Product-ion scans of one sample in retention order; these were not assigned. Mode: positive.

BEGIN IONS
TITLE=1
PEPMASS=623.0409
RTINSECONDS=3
289.9418 45
331.9552 66
351.9584 42
393.9717 135
413.9775 82
415.9725 90
455.9886 111
457.9822 39
475.9932 117
477.9893 297
540.0063 740
541.0081 95
558.0176 211
623.0322 999
END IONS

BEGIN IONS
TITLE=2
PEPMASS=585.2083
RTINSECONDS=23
301.0858 32
405.1371 147
406.1382 27
423.1479 46
585.2002 999
END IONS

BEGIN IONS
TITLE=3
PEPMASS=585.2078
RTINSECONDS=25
243.0834 30
405.1382 186
423.1547 31
585.2009 999
END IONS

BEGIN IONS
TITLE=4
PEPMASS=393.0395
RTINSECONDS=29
110.9748 84
128.9854 25
138.9697 163
146.9963 28
156.9805 999
157.9842 46
174.9913 806
175.9934 29
193.0019 479
211.0112 45
256.9988 32
275.0075 141
293.0194 57
END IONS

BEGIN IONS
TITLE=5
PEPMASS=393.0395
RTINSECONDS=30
110.9751 72
128.9855 41
138.9697 211
146.9970 28
156.9805 999
157.9835 29
174.9912 901
175.9946 31
193.0012 551
194.0042 33
211.0137 83
256.9970 29
275.0080 137
293.0187 48
END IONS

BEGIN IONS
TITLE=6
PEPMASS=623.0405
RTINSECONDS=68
269.9374 40
331.9547 100
352.9444 39
353.9541 44
393.9744 174
413.9748 103
415.9700 95
455.9913 139
457.9874 48
475.9930 184
477.9899 289
540.0067 729
541.0085 96
558.0190 303
623.0326 999
END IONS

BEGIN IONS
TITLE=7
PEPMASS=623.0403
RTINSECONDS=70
289.9419 59
290.9261 40
291.9379 37
331.9559 67
351.9593 76
353.9572 37
393.9694 185
395.9659 39
413.9753 95
415.9712 108
455.9884 139
457.9795 56
475.9968 184
477.9899 348
478.9922 43
540.0061 999
541.0060 107
558.0170 279
623.0315 992
END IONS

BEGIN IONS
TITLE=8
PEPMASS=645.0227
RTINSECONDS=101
481.1864 109
537.7455 109
643.2419 999
645.0193 413
END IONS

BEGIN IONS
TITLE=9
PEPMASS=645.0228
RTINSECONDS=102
450.9517 218
643.2427 999
END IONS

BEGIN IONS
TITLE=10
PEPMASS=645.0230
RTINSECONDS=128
145.0500 36
481.1917 88
583.2195 29
643.2433 999
645.0159 62
END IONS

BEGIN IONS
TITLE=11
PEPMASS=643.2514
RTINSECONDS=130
220.0579 16
300.0911 28
321.1039 23
330.1065 137
331.1076 19
481.1797 32
482.1969 20
602.0195 29
643.2418 999
END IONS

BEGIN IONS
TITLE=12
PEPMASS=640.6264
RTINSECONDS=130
202.0477 96
229.0671 127
240.0791 179
249.0777 102
261.0328 99
321.0992 129
330.1062 999
331.1111 246
583.2266 256
END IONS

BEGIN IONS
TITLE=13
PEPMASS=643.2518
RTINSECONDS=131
90.9761 180
143.0667 278
219.0825 156
229.0684 186
249.0812 317
300.0943 251
321.0990 606
330.1059 999
481.1864 188
583.2213 227
625.2306 205
END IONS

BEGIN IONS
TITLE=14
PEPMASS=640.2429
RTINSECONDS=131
143.0710 115
299.2537 58
330.1073 999
331.1136 155
332.1053 83
495.0815 56
513.9717 48
518.4694 63
544.2261 50
640.2339 117
END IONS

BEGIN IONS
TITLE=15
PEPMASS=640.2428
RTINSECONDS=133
143.0700 39
203.0919 39
330.1065 999
END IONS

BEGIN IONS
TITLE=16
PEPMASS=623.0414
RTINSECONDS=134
85.0285 51
97.0282 257
127.0393 54
143.0706 479
185.0823 59
203.0909 128
331.9548 71
353.9583 51
391.9729 49
393.9723 157
413.9793 134
415.9717 132
416.9592 46
455.9887 138
457.9811 49
475.9944 191
477.9884 308
540.0057 999
541.0095 110
558.0176 301
END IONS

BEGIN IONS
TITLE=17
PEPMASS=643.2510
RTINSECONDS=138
240.0759 20
258.0875 9
300.0927 18
321.1007 37
330.1071 150
331.1086 11
423.1637 6
463.1854 5
523.1905 6
583.2186 7
625.2386 9
643.2426 999
END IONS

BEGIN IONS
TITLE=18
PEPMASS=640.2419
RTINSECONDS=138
143.0672 74
203.0913 61
221.1042 28
300.1019 41
321.1037 51
330.0621 32
330.1059 999
331.1050 126
332.1037 65
423.0857 28
523.1778 25
524.4343 25
533.3735 27
602.0363 59
640.2324 111
END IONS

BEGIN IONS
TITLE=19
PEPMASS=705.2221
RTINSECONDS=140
218.0451 31
224.0477 35
248.1105 51
319.0694 32
423.1044 39
437.1228 33
463.5251 33
466.1028 32
481.1220 73
482.1272 33
539.1641 999
540.1687 204
541.1660 86
643.2508 124
644.0107 57
END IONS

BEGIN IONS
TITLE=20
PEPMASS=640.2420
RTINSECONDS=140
143.0686 199
203.0939 86
221.1039 65
239.1168 62
321.1072 86
330.1076 999
331.1073 82
451.1159 65
498.3594 54
535.1493 72
539.1733 53
540.1717 59
636.1105 78
640.2365 93
END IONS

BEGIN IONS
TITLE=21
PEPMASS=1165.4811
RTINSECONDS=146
143.0703 448
185.0770 51
203.0934 302
221.1012 999
222.1054 136
325.1148 151
383.1597 647
384.1628 51
386.1711 83
441.1974 67
442.1982 52
545.2106 115
962.2475 51
END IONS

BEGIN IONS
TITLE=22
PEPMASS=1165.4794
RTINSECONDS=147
143.0712 198
144.0745 46
185.0792 60
203.0940 176
221.1018 999
222.1052 45
325.1093 97
383.1541 685
384.1589 86
397.1294 44
545.2175 65
603.2460 55
END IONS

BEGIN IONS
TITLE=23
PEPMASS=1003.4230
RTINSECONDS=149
85.0289 60
143.0698 648
144.0743 95
155.0664 76
185.0805 278
203.0935 601
204.0945 65
221.1012 999
222.1048 125
279.1428 304
280.1470 56
325.1109 137
383.1532 347
441.1989 111
662.1634 57
END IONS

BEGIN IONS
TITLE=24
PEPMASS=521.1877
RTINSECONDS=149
97.0276 132
101.0604 65
127.0385 180
141.0513 68
143.0714 135
145.0494 139
155.0718 94
185.0809 63
220.0591 88
249.0819 51
273.0781 53
273.1182 74
283.0812 48
292.0817 72
301.0864 282
312.0970 65
321.1024 999
322.1058 71
330.1067 287
337.0813 179
350.1241 60
411.1343 80
431.1476 212
431.6555 79
432.1539 52
440.1544 120
440.2000 134
481.1281 314
513.1816 73
END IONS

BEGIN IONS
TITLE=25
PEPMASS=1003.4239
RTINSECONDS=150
97.0280 85
113.0594 69
127.0450 25
143.0701 999
144.0768 45
155.0716 51
163.0626 32
185.0797 190
203.0923 665
204.0969 35
221.1027 922
222.1048 121
223.1043 30
279.1422 258
280.1476 62
325.1143 80
383.1567 231
384.1599 73
441.1959 107
442.2014 48
492.1602 28
END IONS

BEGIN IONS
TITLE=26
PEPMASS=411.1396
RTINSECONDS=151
87.0419 57
97.0271 60
188.0696 56
190.0502 94
202.0475 52
208.0565 47
211.0579 185
220.0586 338
229.0669 189
238.0730 68
241.0397 59
249.0790 63
271.0735 65
292.0816 154
301.0863 999
302.0883 131
319.0706 57
337.0823 75
359.1596 48
388.8890 64
END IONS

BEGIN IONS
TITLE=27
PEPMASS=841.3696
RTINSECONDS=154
97.0278 164
113.0597 219
127.0370 49
143.0709 999
144.0739 136
155.0701 91
185.0802 207
203.0912 466
204.0889 43
221.1044 252
222.1075 40
243.1337 38
279.1406 85
280.1433 65
442.2013 39
617.6042 46
675.2113 41
704.5273 44
718.8345 38
END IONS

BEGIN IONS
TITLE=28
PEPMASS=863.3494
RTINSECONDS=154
101.0608 340
143.0707 999
145.0580 455
203.0931 894
630.1313 298
END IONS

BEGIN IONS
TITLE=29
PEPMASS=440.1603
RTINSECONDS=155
70.0640 97
97.0292 116
99.0450 54
127.0387 81
143.0773 91
145.0541 44
167.0414 60
175.0268 45
185.0806 50
189.0617 56
193.0373 58
212.0611 72
217.0365 62
220.0573 112
231.1180 56
233.0752 45
240.0736 184
249.0786 261
258.0888 81
259.0467 44
269.0932 96
277.0656 53
291.0904 185
300.0930 161
302.0913 44
321.1019 301
329.1196 45
330.1092 999
331.1176 60
332.1078 66
337.0823 66
350.1247 246
359.1255 162
395.1322 55
431.1553 89
440.1573 433
END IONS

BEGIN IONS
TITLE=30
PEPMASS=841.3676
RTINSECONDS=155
85.0280 47
97.0281 55
103.0407 33
113.0592 84
117.0560 30
127.0367 32
138.0494 39
143.0699 999
144.0745 97
145.0542 62
145.0737 47
155.0696 51
173.0831 71
185.0813 179
203.0913 571
221.1024 379
222.1010 27
279.1407 154
441.1997 61
630.9933 26
644.0154 40
689.7163 25
END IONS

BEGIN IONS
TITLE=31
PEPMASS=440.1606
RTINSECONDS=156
85.0299 43
97.0286 28
103.0399 39
117.0553 32
143.0708 55
155.0712 47
185.0793 37
190.0500 68
210.0644 34
217.0416 114
217.1050 30
220.0586 90
229.0696 81
231.0707 112
240.0748 331
249.0825 266
250.0846 28
258.0822 40
259.0515 39
269.0966 170
291.0882 45
295.0695 43
300.0975 170
319.0693 56
321.1024 237
329.1075 40
330.1063 999
331.1113 113
332.1076 42
337.0818 67
350.1220 289
351.1213 51
359.1300 287
360.1306 79
431.1517 41
440.1551 324
END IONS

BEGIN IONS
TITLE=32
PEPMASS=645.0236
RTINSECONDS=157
203.0976 139
373.1726 842
374.1790 187
456.2323 109
466.1019 127
643.2422 999
END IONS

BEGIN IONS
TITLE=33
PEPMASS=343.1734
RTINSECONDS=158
70.9947 77
81.0565 26
111.0276 60
118.0661 213
119.0738 81
121.0136 29
125.0406 27
132.0556 45
135.0269 108
139.0203 549
140.0251 53
146.0588 545
147.0672 999
148.0708 128
149.0831 57
150.0906 164
152.0529 968
153.0342 88
153.0554 75
154.0479 49
162.0419 31
163.0462 30
165.0366 26
180.0479 826
181.0510 57
182.0629 554
183.0663 65
205.0773 28
206.0648 173
207.0636 41
209.0837 26
224.0766 28
251.0846 39
265.0575 32
269.0958 206
270.0962 44
END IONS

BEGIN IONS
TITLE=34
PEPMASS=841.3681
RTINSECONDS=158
85.0263 34
97.0280 275
103.0402 26
113.0616 25
117.0548 79
127.0386 43
127.0723 25
143.0699 999
144.0735 82
145.0494 67
145.0748 27
155.0704 42
173.0786 49
185.0813 328
201.1124 31
203.0909 649
204.0978 46
221.1023 504
222.1046 88
243.1236 43
261.1373 25
279.1437 136
280.1492 33
337.1774 23
441.1906 52
738.0046 26
END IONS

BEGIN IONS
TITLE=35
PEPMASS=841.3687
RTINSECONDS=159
81.0338 40
85.0281 89
87.0442 38
97.0287 164
101.0624 28
113.0584 171
117.0532 93
127.0368 29
143.0705 999
144.0739 125
155.0689 54
161.0805 95
163.0604 43
167.0702 47
173.0809 113
179.0932 71
185.0810 319
186.0809 47
203.0906 525
204.0937 116
221.1022 363
225.1065 27
243.1189 53
261.1365 70
279.1453 264
280.1504 34
281.1509 27
441.1930 25
442.2066 32
507.0525 27
527.1055 25
623.0286 25
690.8933 25
755.7426 29
END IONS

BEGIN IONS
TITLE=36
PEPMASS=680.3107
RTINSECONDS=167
97.0279 160
99.0423 48
101.0602 102
111.0425 57
117.0906 111
119.0679 72
127.0397 125
127.0757 51
129.0567 63
143.0697 999
144.0711 201
161.0817 122
185.0815 199
203.0916 121
221.1027 50
243.1225 148
261.1299 149
279.1455 115
340.9888 46
364.0399 53
372.1647 45
END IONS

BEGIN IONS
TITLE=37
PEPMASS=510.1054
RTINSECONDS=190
237.1014 999
238.1050 240
239.1140 51
263.1171 92
285.0674 260
286.0731 48
295.0943 58
311.0808 87
318.0597 48
366.0319 41
382.1772 412
383.1745 182
395.8935 44
430.1432 180
462.1302 76
END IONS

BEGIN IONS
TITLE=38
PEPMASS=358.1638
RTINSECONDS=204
70.0668 193
112.9918 85
141.1061 98
158.9333 54
167.9426 55
174.9088 58
210.0396 138
221.1072 970
222.1074 193
228.0502 82
253.0777 999
254.0845 118
255.0681 73
END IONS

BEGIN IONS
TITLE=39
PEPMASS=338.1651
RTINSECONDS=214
120.0808 438
188.9154 315
276.8940 351
312.9071 397
330.9245 269
331.2121 347
335.6583 776
338.1601 999
END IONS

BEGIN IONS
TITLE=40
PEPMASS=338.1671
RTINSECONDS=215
120.0824 781
163.0281 527
274.9449 572
277.1281 572
331.2202 527
335.6539 681
338.1650 999
END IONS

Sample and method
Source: Homo sapiens
Instrument: maXis
Preparation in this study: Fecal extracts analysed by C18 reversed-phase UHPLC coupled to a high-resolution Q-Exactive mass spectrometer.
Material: feces
Clinical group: Crohn's disease
Title: IBD Severity Part 2 Human Samples
